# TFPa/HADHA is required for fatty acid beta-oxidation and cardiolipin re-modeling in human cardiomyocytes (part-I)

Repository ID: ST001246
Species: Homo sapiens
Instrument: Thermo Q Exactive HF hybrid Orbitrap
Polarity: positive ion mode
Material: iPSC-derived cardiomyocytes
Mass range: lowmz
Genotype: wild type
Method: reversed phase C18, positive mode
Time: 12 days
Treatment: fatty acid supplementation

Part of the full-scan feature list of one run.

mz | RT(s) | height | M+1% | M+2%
190.050 | 676 | 1.7e5 | - | -
906.885 | 676 | 1.6e6 | 71 | 23
920.901 | 676 | 9.1e5 | 73 | 22
894.883 | 676 | 3.8e5 | 89 | -
749.700 | 676 | 2.3e5 | - | -
961.820 | 677 | 1.7e6 | 73 | 22
888.838 | 677 | 1.4e6 | 74 | 32
1008.895 | 677 | 1.1e6 | 87 | 33
987.835 | 677 | 7.5e5 | 59 | -
1026.942 | 677 | 5.5e5 | 60 | -
845.796 | 677 | 3.2e5 | - | -
892.829 | 677 | 3.0e5 | 54 | -
947.920 | 677 | 3.0e5 | 25 | -
866.817 | 677 | 2.0e5 | 41 | -
933.904 | 678 | 6.0e5 | - | -
894.796 | 678 | 3.2e5 | - | -
1014.854 | 678 | 2.0e5 | - | -
1035.914 | 679 | 2.3e5 | 68 | -
214.953 | 679 | 2.3e5 | - | -
213.232 | 679 | 2.0e5 | - | -
1013.850 | 679 | 2.9e5 | - | -
130.153 | 679 | 2.7e5 | - | -
324.217 | 679 | 1.3e6 | - | -
338.233 | 679 | 7.4e5 | - | -
912.838 | 679 | 7.4e5 | - | -
279.177 | 679 | 4.3e5 | - | -
436.342 | 679 | 4.1e5 | - | -
579.293 | 679 | 3.8e5 | - | -
939.856 | 679 | 2.6e5 | - | -
350.254 | 679 | 2.6e5 | - | -
214.100 | 680 | 1.0e6 | - | -
214.102 | 680 | 9.2e5 | - | -
214.109 | 680 | 3.1e5 | - | -
277.910 | 680 | 2.2e5 | - | -
917.793 | 680 | 4.2e5 | - | -
1034.911 | 680 | 3.4e5 | - | -
214.148 | 681 | 2.1e5 | - | -
206.894 | 681 | 1.8e5 | - | -
187.062 | 682 | 8.5e5 | - | -
265.144 | 682 | 4.4e5 | - | -
